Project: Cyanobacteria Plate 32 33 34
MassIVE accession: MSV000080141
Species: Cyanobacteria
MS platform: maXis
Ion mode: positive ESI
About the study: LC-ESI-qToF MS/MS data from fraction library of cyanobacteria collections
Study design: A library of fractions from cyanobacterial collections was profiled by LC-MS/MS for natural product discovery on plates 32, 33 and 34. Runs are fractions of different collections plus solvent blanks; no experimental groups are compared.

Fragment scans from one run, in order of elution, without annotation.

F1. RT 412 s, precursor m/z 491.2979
491.298 : 100, 265.179 : 16, 135.080 : 10, 488.362 : 3, 266.183 : 3, 169.046 : 2, 107.049 : 2, 379.172 : 2, 153.053 : 1, 209.118 : 1

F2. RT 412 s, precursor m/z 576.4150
576.416 : 100, 309.203 : 82, 135.081 : 53, 274.157 : 32, 310.211 : 31, 173.096 : 30, 257.268 : 27, 191.104 : 26, 511.318 : 19, 175.111 : 19

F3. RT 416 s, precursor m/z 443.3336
443.334 : 100, 209.117 : 10, 135.080 : 7, 221.117 : 5, 165.092 : 4, 109.101 : 3, 149.095 : 3, 227.128 : 3, 131.079 : 2, 121.063 : 2

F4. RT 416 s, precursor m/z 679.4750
679.475 : 100, 109.100 : 11, 149.094 : 10, 351.255 : 9, 210.138 : 7, 649.467 : 6, 135.081 : 6, 119.083 : 6, 647.454 : 5, 179.106 : 5

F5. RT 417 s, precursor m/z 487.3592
487.361 : 100, 265.180 : 17, 135.082 : 9, 271.151 : 4, 136.081 : 3, 107.050 : 3, 209.117 : 2, 217.085 : 2, 254.095 : 2

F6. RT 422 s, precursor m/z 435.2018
435.200 : 100, 135.080 : 9, 421.350 : 9, 161.094 : 8, 107.088 : 7, 239.149 : 6

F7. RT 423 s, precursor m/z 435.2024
435.202 : 100, 433.265 : 8, 258.122 : 5, 155.097 : 4, 133.085 : 4, 105.037 : 4, 157.102 : 4, 421.345 : 4

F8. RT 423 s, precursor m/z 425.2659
425.266 : 100, 423.269 : 11, 193.102 : 9, 196.125 : 8, 278.198 : 7, 143.083 : 7, 261.161 : 7, 105.068 : 6, 131.090 : 5, 141.064 : 5

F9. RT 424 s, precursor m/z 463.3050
347.221 : 100, 315.195 : 27, 348.224 : 23, 147.116 : 10, 161.133 : 8, 105.071 : 7, 316.199 : 6, 145.100 : 6, 133.099 : 5, 119.086 : 4

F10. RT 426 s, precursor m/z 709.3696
709.370 : 100, 707.491 : 11, 135.081 : 5, 707.402 : 4, 291.161 : 4, 693.474 : 4, 594.350 : 4, 136.082 : 3, 693.329 : 3, 403.245 : 3

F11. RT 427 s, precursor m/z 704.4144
135.081 : 100, 419.221 : 40, 593.346 : 27, 594.345 : 14, 420.226 : 12, 136.085 : 11, 309.204 : 10, 687.387 : 10, 325.179 : 8, 173.095 : 6

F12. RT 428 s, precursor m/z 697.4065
697.406 : 100, 694.488 : 19, 637.379 : 18, 695.369 : 17, 269.121 : 14, 543.303 : 12, 483.289 : 11, 149.060 : 11, 227.097 : 10, 315.193 : 9

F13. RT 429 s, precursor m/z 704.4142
135.081 : 100, 419.222 : 50, 593.343 : 26, 425.210 : 19, 325.178 : 15, 594.349 : 14, 173.095 : 14, 241.119 : 12, 136.083 : 11, 687.389 : 11

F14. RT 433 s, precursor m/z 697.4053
697.405 : 100, 637.384 : 13, 695.359 : 9, 417.251 : 6, 543.302 : 6, 265.187 : 5, 178.093 : 5, 149.102 : 5, 545.301 : 5, 191.104 : 5

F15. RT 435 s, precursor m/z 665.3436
665.344 : 100, 663.394 : 9, 355.279 : 9, 275.198 : 7, 173.099 : 6, 136.082 : 6, 649.317 : 6, 135.081 : 6, 291.190 : 6, 105.069 : 5

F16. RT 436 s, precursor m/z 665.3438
665.345 : 100, 135.080 : 13, 663.381 : 4, 356.289 : 4, 355.280 : 4, 136.082 : 4, 419.223 : 4, 241.136 : 3, 662.294 : 3, 662.406 : 3

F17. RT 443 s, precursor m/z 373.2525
373.251 : 100, 119.085 : 72, 145.102 : 67, 157.101 : 64, 183.117 : 59, 143.085 : 58, 147.118 : 53, 195.115 : 53, 105.070 : 52, 249.162 : 48

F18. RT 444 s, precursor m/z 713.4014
713.400 : 100, 355.190 : 11, 368.198 : 9, 339.189 : 8, 421.237 : 8, 449.224 : 7, 177.090 : 7, 202.136 : 5, 351.190 : 5, 559.308 : 5

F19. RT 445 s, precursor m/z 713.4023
713.404 : 100, 351.192 : 11, 149.098 : 10, 711.410 : 9, 245.114 : 8, 653.389 : 8, 339.193 : 8, 191.104 : 8, 368.198 : 8, 654.384 : 7

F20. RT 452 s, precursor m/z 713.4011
711.391 : 100, 713.397 : 91, 467.261 : 23, 227.086 : 20, 413.174 : 19, 395.237 : 18, 453.212 : 12, 507.289 : 12, 468.267 : 11, 282.167 : 11

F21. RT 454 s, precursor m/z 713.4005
713.397 : 100, 711.390 : 70, 467.259 : 18, 413.176 : 16, 227.085 : 12, 453.211 : 11, 507.292 : 11, 468.267 : 8, 368.197 : 8, 339.190 : 8

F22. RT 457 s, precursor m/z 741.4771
741.477 : 100, 614.377 : 43, 191.106 : 27, 173.096 : 20, 615.375 : 20, 475.246 : 18, 135.080 : 13, 593.345 : 12, 457.235 : 9, 616.382 : 9

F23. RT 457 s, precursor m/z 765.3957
765.398 : 100, 191.104 : 6, 374.310 : 5, 534.243 : 5, 693.338 : 5, 762.455 : 4, 708.350 : 4, 694.335 : 4, 698.401 : 3

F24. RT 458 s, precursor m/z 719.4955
719.494 : 100, 228.161 : 29, 194.116 : 25, 297.218 : 16, 212.127 : 15, 325.213 : 12, 240.198 : 12, 184.131 : 11, 470.321 : 10, 222.188 : 10

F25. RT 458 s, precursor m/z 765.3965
765.395 : 100, 693.333 : 5, 173.099 : 5, 709.378 : 4, 135.078 : 4, 761.430 : 4, 269.113 : 3, 309.207 : 3, 374.300 : 3, 763.323 : 3

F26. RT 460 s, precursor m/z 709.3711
709.370 : 100, 109.099 : 14, 131.086 : 9, 368.196 : 9, 135.080 : 8, 367.237 : 8, 395.217 : 8, 201.128 : 8, 213.084 : 7, 707.424 : 7

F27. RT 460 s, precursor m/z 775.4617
775.460 : 100, 648.360 : 53, 649.365 : 24, 325.271 : 19, 473.272 : 12, 227.080 : 8, 268.092 : 8, 442.329 : 7, 755.482 : 7, 218.118 : 7

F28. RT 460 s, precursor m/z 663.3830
661.379 : 100, 333.203 : 87, 625.408 : 76, 663.382 : 36, 315.194 : 31, 334.207 : 31, 626.409 : 29, 367.239 : 14, 627.413 : 13, 316.195 : 13

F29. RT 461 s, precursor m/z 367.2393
367.239 : 100, 156.137 : 2, 116.052 : 2, 365.198 : 2, 325.214 : 2, 365.267 : 1, 324.323 : 1, 172.117 : 1, 100.074 : 1, 365.150 : 1

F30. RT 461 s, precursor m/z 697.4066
697.407 : 100, 367.238 : 32, 695.417 : 9, 694.357 : 7, 638.381 : 7, 109.099 : 7, 465.281 : 7, 369.299 : 6, 695.365 : 6, 275.200 : 5

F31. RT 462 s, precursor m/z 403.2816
403.282 : 100, 313.249 : 11, 325.271 : 9, 295.239 : 8, 173.133 : 7, 143.083 : 7, 375.190 : 7, 131.084 : 6, 215.180 : 6, 401.262 : 5

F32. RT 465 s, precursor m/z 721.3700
721.367 : 100, 135.080 : 10, 228.158 : 8, 707.498 : 7, 719.505 : 6, 107.048 : 5, 221.120 : 4, 649.335 : 4, 665.337 : 4, 189.126 : 4

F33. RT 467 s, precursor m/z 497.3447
497.343 : 100, 283.176 : 6, 494.565 : 4, 159.082 : 3, 177.117 : 3, 495.568 : 3, 227.233 : 3, 283.224 : 3, 495.327 : 3, 427.279 : 3

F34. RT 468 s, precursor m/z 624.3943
622.028 : 100, 624.395 : 70, 333.203 : 40, 622.377 : 19, 331.189 : 16, 540.007 : 13, 317.209 : 12, 621.376 : 11, 334.209 : 9, 558.017 : 9

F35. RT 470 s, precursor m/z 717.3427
135.081 : 100, 717.341 : 66, 383.220 : 62, 173.096 : 38, 149.059 : 36, 285.147 : 31, 325.181 : 27, 384.222 : 27, 133.064 : 25, 433.201 : 20

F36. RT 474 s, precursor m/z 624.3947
622.029 : 100, 624.394 : 23, 333.202 : 18, 393.972 : 16, 540.004 : 16, 331.187 : 14, 413.975 : 11, 475.990 : 10, 415.978 : 9, 247.932 : 8

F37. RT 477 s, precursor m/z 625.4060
625.407 : 100, 622.029 : 21, 333.203 : 17, 623.391 : 15, 623.034 : 8, 334.208 : 7, 275.198 : 7, 623.283 : 5, 267.106 : 4, 315.188 : 4

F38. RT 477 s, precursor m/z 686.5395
686.540 : 100, 333.204 : 39, 135.079 : 38, 357.204 : 33, 353.263 : 33, 133.087 : 27, 647.403 : 27, 177.110 : 25, 107.052 : 25, 648.391 : 25

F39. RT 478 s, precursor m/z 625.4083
625.407 : 100, 333.204 : 31, 622.032 : 15, 315.192 : 12, 623.391 : 6, 334.209 : 5, 623.030 : 5, 275.201 : 4, 540.007 : 3, 247.131 : 3

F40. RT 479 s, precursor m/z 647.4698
647.469 : 100, 645.393 : 10, 147.115 : 10, 339.194 : 10, 644.526 : 10, 357.205 : 9, 333.201 : 8, 645.340 : 7, 105.069 : 7, 644.438 : 7

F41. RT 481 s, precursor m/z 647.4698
647.468 : 100, 645.408 : 11, 173.141 : 8, 275.197 : 8, 133.102 : 8, 309.272 : 6, 345.173 : 6, 644.404 : 5, 333.206 : 5, 334.214 : 4

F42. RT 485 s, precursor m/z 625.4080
625.408 : 100, 333.203 : 36, 334.209 : 6, 623.394 : 5, 315.193 : 5, 622.395 : 4, 622.026 : 4, 275.200 : 2, 135.081 : 2, 623.030 : 1

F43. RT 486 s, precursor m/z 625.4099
625.410 : 100, 333.204 : 40, 334.207 : 8, 315.194 : 4, 622.029 : 2, 622.393 : 2, 623.397 : 1, 316.194 : 1, 623.250 : 1, 335.213 : 1

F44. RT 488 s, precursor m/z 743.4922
743.493 : 100, 616.391 : 40, 617.394 : 15, 234.111 : 10, 292.190 : 6, 387.257 : 4, 630.410 : 3, 519.349 : 3, 618.394 : 3, 252.121 : 3

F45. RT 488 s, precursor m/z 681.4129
681.411 : 100, 621.383 : 8, 679.404 : 7, 275.201 : 7, 135.080 : 6, 109.099 : 6, 679.452 : 6, 165.092 : 6, 379.281 : 6, 149.059 : 5

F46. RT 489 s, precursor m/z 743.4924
743.493 : 100, 616.393 : 54, 617.394 : 15, 234.109 : 5, 292.191 : 4, 519.343 : 4, 630.410 : 4, 488.285 : 3, 599.365 : 2, 618.401 : 2

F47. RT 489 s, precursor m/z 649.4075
649.408 : 100, 333.205 : 23, 357.204 : 17, 334.206 : 5, 358.209 : 5, 647.393 : 5, 339.190 : 4, 187.116 : 3, 647.462 : 3, 316.193 : 3

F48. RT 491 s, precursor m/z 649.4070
649.406 : 100, 357.202 : 20, 358.209 : 9, 647.461 : 9, 646.406 : 6, 333.203 : 6, 149.096 : 5, 259.149 : 5, 647.390 : 5, 179.099 : 4

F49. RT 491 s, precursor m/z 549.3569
149.060 : 100, 150.062 : 19, 105.034 : 17, 549.359 : 16, 531.336 : 3, 515.238 : 3, 150.096 : 3, 187.037 : 3, 419.206 : 3, 121.063 : 2

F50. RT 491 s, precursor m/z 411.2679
411.268 : 100, 195.123 : 47

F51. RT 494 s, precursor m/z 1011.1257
681.413 : 100, 682.415 : 52, 681.914 : 16, 683.417 : 15, 659.431 : 13, 660.428 : 11, 641.417 : 10, 603.376 : 8, 684.417 : 7, 109.102 : 7

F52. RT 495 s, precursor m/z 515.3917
515.390 : 100, 512.357 : 13, 275.207 : 6, 159.118 : 5, 513.362 : 4

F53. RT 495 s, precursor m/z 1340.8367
681.411 : 100, 682.416 : 38, 683.418 : 17, 659.438 : 4, 684.422 : 4, 109.101 : 3, 660.430 : 3, 411.267 : 3, 581.397 : 2, 683.355 : 2

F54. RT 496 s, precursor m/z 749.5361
749.537 : 100, 745.583 : 9, 681.406 : 5, 682.410 : 4, 383.161 : 3

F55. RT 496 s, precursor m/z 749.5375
749.536 : 100, 747.444 : 6, 747.497 : 5, 681.411 : 4, 746.452 : 4, 479.234 : 4, 143.086 : 4, 161.120 : 3, 745.584 : 3, 221.114 : 3

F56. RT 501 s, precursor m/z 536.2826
536.281 : 100, 534.343 : 13, 315.190 : 12, 316.202 : 9, 275.200 : 8, 293.211 : 6, 145.066 : 6, 515.228 : 5, 533.250 : 5, 135.079 : 4

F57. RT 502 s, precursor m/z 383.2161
172.115 : 100, 383.216 : 77, 116.053 : 23, 291.267 : 20, 173.114 : 10, 365.305 : 10, 172.198 : 7, 149.131 : 7, 273.260 : 5, 305.243 : 4

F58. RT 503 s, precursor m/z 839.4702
839.470 : 100, 135.079 : 5, 326.183 : 4, 837.598 : 4, 325.186 : 3, 293.207 : 3, 253.138 : 3, 277.204 : 3, 594.350 : 2, 135.109 : 2

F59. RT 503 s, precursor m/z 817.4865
135.081 : 100, 549.320 : 72, 593.348 : 65, 325.180 : 62, 265.180 : 60, 594.349 : 47, 309.205 : 28, 550.323 : 20, 173.097 : 19, 174.098 : 17

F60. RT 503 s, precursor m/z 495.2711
495.272 : 100, 107.085 : 9, 227.082 : 8, 228.143 : 7, 493.331 : 6, 218.139 : 5, 343.224 : 5

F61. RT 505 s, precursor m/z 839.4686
839.469 : 100, 465.258 : 12, 107.047 : 6, 194.136 : 5, 309.212 : 5, 173.120 : 5, 837.580 : 5, 161.120 : 4, 593.343 : 4, 135.080 : 3

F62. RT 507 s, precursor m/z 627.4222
627.421 : 100, 625.407 : 49, 399.211 : 36, 335.218 : 32, 333.202 : 26, 624.390 : 11, 400.210 : 10, 147.115 : 8, 315.202 : 8, 275.203 : 7

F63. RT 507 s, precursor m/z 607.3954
607.396 : 100, 275.200 : 30, 277.214 : 19, 315.192 : 13, 119.083 : 13, 293.210 : 13, 604.453 : 12, 295.223 : 11, 316.190 : 9, 276.203 : 8

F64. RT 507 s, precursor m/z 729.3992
325.178 : 100, 135.081 : 60, 147.081 : 29, 399.208 : 27, 326.183 : 26, 265.177 : 18, 327.195 : 16, 729.398 : 16, 445.255 : 15, 145.063 : 15

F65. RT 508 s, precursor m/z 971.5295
135.080 : 100, 325.181 : 29, 593.347 : 29, 703.359 : 23, 419.222 : 19, 136.083 : 18, 309.204 : 16, 594.347 : 13, 704.368 : 13, 107.049 : 12

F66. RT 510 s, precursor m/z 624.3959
624.394 : 100, 622.031 : 100, 331.185 : 47, 335.217 : 39, 333.202 : 28, 275.200 : 25, 277.214 : 24, 315.195 : 23, 293.211 : 21, 195.134 : 14

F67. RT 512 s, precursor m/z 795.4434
795.442 : 100, 135.080 : 14, 550.322 : 6, 265.180 : 6, 549.321 : 5, 266.178 : 4, 431.283 : 4, 327.194 : 4, 136.084 : 3, 173.096 : 3

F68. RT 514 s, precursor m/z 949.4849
949.486 : 100, 135.080 : 51, 173.095 : 25, 419.221 : 13, 325.183 : 10, 550.323 : 8, 265.185 : 7, 703.365 : 7, 266.184 : 6, 704.368 : 6

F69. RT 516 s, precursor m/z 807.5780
807.579 : 100, 275.200 : 7, 159.119 : 6, 293.211 : 6, 325.185 : 6, 173.094 : 6, 338.212 : 5, 399.205 : 4, 563.388 : 4

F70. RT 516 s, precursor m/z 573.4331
573.430 : 100, 293.209 : 7, 149.066 : 6, 175.144 : 6

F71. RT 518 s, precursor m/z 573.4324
573.431 : 100, 362.189 : 19, 195.137 : 8, 294.213 : 8, 570.427 : 6, 347.224 : 5, 545.920 : 5, 136.116 : 5, 275.198 : 5, 458.339 : 5

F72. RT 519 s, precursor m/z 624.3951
624.395 : 100, 331.188 : 61, 622.029 : 47, 621.390 : 31, 622.393 : 27, 333.201 : 24, 332.190 : 16, 315.193 : 12, 335.219 : 7, 476.223 : 7

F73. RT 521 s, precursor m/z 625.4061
623.392 : 100, 625.407 : 88, 331.187 : 24, 333.204 : 20, 623.283 : 16, 622.028 : 12, 315.192 : 9, 622.391 : 6, 335.220 : 6, 332.190 : 6

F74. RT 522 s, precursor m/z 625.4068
625.406 : 100, 623.392 : 83, 331.188 : 28, 622.031 : 24, 333.202 : 20, 335.221 : 10, 623.031 : 9, 315.191 : 8, 622.402 : 7, 151.110 : 6

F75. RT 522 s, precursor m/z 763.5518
763.550 : 100, 244.107 : 6, 761.496 : 6, 760.598 : 5, 453.347 : 5, 759.599 : 4, 761.416 : 4, 399.207 : 3, 275.200 : 3, 760.428 : 3

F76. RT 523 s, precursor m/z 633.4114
633.412 : 100, 315.194 : 16, 341.209 : 12, 631.465 : 9, 630.436 : 8, 575.270 : 8, 631.394 : 7, 147.088 : 7, 181.104 : 6, 293.212 : 6

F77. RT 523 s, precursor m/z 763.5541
763.554 : 100, 761.440 : 5, 759.607 : 5, 450.326 : 4, 681.402 : 4, 233.138 : 3, 349.195 : 3, 760.599 : 3, 626.429 : 3, 175.128 : 3

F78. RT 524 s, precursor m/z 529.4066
515.243 : 100, 529.406 : 97, 500.220 : 27, 505.258 : 12, 485.193 : 12, 459.249 : 10, 471.179 : 9, 486.200 : 8, 476.255 : 8, 461.231 : 7

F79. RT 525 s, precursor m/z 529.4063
529.406 : 100, 515.244 : 59, 500.217 : 16, 501.226 : 8, 487.252 : 8, 486.201 : 8, 251.151 : 7, 471.254 : 7, 527.357 : 6, 461.229 : 6

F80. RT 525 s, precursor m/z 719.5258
719.528 : 100, 681.413 : 7, 141.069 : 7, 717.507 : 6, 133.104 : 6, 716.466 : 6, 665.445 : 5, 716.578 : 5, 399.213 : 5, 135.079 : 4

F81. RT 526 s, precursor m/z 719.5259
719.527 : 100, 716.582 : 5, 679.385 : 4, 717.405 : 3, 117.071 : 3, 429.281 : 3, 717.451 : 3, 135.079 : 3, 681.420 : 3

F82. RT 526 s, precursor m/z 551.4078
549.249 : 100, 503.242 : 30, 476.216 : 26, 477.222 : 21, 551.407 : 19, 421.235 : 14, 478.230 : 13, 461.190 : 12, 504.246 : 11, 521.254 : 11

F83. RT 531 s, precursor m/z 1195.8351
609.412 : 100, 610.417 : 38, 315.193 : 12, 317.209 : 10, 611.420 : 8, 633.412 : 4, 293.212 : 3, 276.205 : 3, 275.198 : 3, 612.422 : 3

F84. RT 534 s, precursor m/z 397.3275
397.329 : 100, 172.116 : 36, 116.052 : 8, 395.295 : 6, 149.135 : 6, 296.298 : 5, 313.166 : 4, 149.098 : 4, 171.108 : 4, 331.178 : 3

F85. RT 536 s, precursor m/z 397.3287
397.328 : 100, 172.115 : 15, 116.054 : 8, 254.099 : 7, 133.001 : 6, 296.294 : 5

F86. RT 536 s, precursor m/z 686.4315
686.430 : 100, 683.419 : 40, 682.416 : 13, 684.435 : 10, 501.313 : 10, 291.192 : 7, 155.105 : 5, 216.141 : 5, 271.209 : 4, 496.312 : 4

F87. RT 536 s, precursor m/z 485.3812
485.382 : 100, 172.097 : 8, 135.078 : 5, 157.066 : 4

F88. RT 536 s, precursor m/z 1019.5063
227.083 : 100, 135.081 : 51, 549.321 : 37, 265.180 : 33, 325.179 : 29, 229.080 : 29, 228.087 : 20, 550.324 : 17, 511.225 : 16, 833.462 : 14

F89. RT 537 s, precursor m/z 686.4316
686.429 : 100, 683.417 : 29, 682.416 : 14, 684.423 : 11, 377.231 : 8, 181.119 : 5, 149.093 : 5, 185.131 : 4, 531.311 : 3, 501.315 : 3

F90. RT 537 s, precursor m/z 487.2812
487.282 : 100, 485.381 : 92, 254.098 : 8, 485.472 : 8, 211.072 : 5

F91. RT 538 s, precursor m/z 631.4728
631.473 : 100, 149.097 : 10, 173.133 : 9, 339.191 : 8, 629.376 : 8, 246.127 : 8, 629.316 : 7, 275.196 : 7, 273.185 : 6, 399.214 : 6

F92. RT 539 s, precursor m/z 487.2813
487.281 : 100, 485.381 : 50, 267.101 : 6, 451.323 : 5, 172.102 : 4

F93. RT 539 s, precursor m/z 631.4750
631.475 : 100, 629.435 : 9, 341.207 : 7, 611.529 : 5, 107.085 : 5, 291.194 : 5, 275.197 : 5, 213.168 : 5, 154.077 : 4, 161.136 : 4

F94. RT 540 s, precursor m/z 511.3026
511.303 : 100, 135.079 : 10, 509.313 : 7, 107.048 : 6, 509.590 : 6, 509.351 : 5, 239.231 : 4, 380.205 : 4

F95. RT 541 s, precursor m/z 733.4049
733.404 : 100, 319.164 : 8, 591.261 : 7, 233.091 : 7, 135.080 : 6, 517.194 : 5, 467.240 : 5, 592.262 : 5, 541.313 : 4, 531.237 : 4

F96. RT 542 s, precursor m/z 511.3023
511.304 : 100

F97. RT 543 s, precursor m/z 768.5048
768.505 : 100, 709.521 : 57, 710.527 : 18, 711.528 : 14, 379.242 : 11, 477.319 : 7, 357.261 : 6, 186.121 : 6, 455.340 : 5, 764.413 : 5

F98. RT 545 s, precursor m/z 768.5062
768.506 : 100, 709.522 : 47, 710.522 : 33, 379.241 : 12, 477.318 : 12, 131.087 : 7, 487.286 : 7, 711.526 : 6, 478.309 : 6, 277.206 : 5

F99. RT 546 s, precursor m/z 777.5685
777.568 : 100, 775.459 : 11, 430.268 : 9, 535.324 : 8, 115.078 : 7, 175.134 : 6, 204.153 : 6, 221.138 : 5, 775.631 : 5, 774.483 : 5

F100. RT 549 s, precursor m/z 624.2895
624.290 : 100, 545.255 : 47, 622.028 : 25, 535.269 : 18, 546.255 : 18, 605.278 : 17, 573.250 : 17, 564.268 : 11, 574.253 : 10, 503.244 : 9
